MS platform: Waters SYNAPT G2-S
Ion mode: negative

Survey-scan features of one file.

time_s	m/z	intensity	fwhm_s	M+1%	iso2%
436	509.187	1.7e3	20	-	-
440	446.282	5.0e4	25	-	-
440	499.280	6.5e3	17	-	-
440	333.187	5.6e3	12	-	-
440	315.177	2.2e3	25	-	-
440	393.185	2.0e3	37	-	-
444	489.260	1.6e4	13	-	-
444	567.304	8.8e3	17	-	-
444	255.157	2.9e3	17	-	-
444	611.366	2.4e3	32	-	-
444	359.165	1.8e3	21	-	-
449	395.200	2.4e4	13	21	-
449	463.186	3.3e3	25	-	-
449	243.158	3.2e3	28	-	-
449	269.172	2.6e3	21	-	-
449	471.250	1.6e3	20	-	-
452	512.258	3.2e5	12	25	7
452	534.239	4.0e4	16	26	-
452	453.204	3.2e3	25	-	-
457	551.295	1.8e4	23	-	-
457	253.141	8.4e3	12	-	-
460	393.165	1.6e3	33	26	-
464	223.132	4.5e4	20	-	-
464	325.180	3.0e4	33	19	7
469	293.175	6.9e3	20	18	4
469	288.615	5.8e3	40	33	-
469	361.217	2.0e3	20	30	-
472	397.216	1.3e4	16	26	-
472	465.202	1.8e3	20	-	-
477	431.257	5.0e3	12	25	-
477	411.194	2.2e3	25	-	-
485	375.232	2.2e3	20	33	-
492	455.237	1.4e4	12	-	-
497	265.144	2.6e3	101	19	-
500	343.244	2.4e3	21	-	-
500	315.248	1.9e3	21	-	-
548	299.254	2.4e4	15	16	-
548	367.239	3.4e3	15	-	-
553	339.194	2.1e4	45	22	8
556	311.196	1.2e4	23	-	-
569	307.190	2.5e3	28	-	-
569	117.928	2.4e3	65	-	-
569	342.867	1.8e3	57	-	-
573	116.928	1.9e4	60	-	-
576	327.122	1.6e4	15	-	-
576	271.224	3.3e3	25	-	-
576	337.200	2.3e3	32	24	-
576	194.904	2.2e3	100	-	-
581	274.882	2.0e3	72	-	-
584	431.184	1.6e3	53	30	-
593	341.138	3.0e3	17	-	-
601	100.933	6.6e3	160	-	-
609	355.152	4.3e4	16	27	-
617	265.145	2.5e4	28	15	4
617	297.149	4.0e3	48	18	6
629	144.922	4.0e3	128	-	-
641	409.303	2.0e3	12	-	-
646	383.183	4.3e4	13	-	-
705	178.049	1.6e3	189	-	-
730	321.169	2.1e3	28	-	-
766	311.164	1.2e4	52	23	3
769	309.170	3.3e3	33	22	-
769	134.894	2.9e3	241	-	-
778	165.978	1.9e3	120	-	-
794	500.834	2.3e3	76	-	-
798	248.958	3.2e4	24	-	-
798	112.985	2.9e4	20	-	-
798	180.972	1.1e4	28	-	-
798	484.861	5.9e3	20	-	-
798	416.875	4.2e3	56	-	-
798	788.748	3.8e3	15	28	34
798	568.819	3.7e3	20	-	-
798	720.763	2.8e3	15	27	-
798	348.890	2.6e3	108	-	-
798	652.777	1.9e3	20	-	-
798	804.721	1.9e3	15	23	-
806	102.933	2.6e3	28	-	-
809	231.929	2.0e3	20	-	-
809	194.904	1.8e3	49	-	-
809	134.865	1.7e3	25	-	-
809	132.867	1.6e3	25	-	-
814	116.928	3.8e4	16	-	-
814	117.928	3.7e3	16	-	-
814	280.618	3.1e3	16	26	-
814	164.926	1.6e3	16	-	-
822	307.851	1.8e3	28	18	-
826	145.930	1.7e4	40	4	2
826	235.923	7.5e3	43	8	-
826	352.848	5.5e3	28	10	-
826	195.911	4.6e3	48	-	-
826	420.833	3.4e3	33	14	-
826	151.922	3.4e3	56	-	-
826	356.825	2.3e3	33	17	7
826	262.855	2.0e3	28	-	-
829	101.941	5.5e3	36	5	-
829	207.929	1.9e3	48	-	-
829	424.809	1.7e3	39	17	12
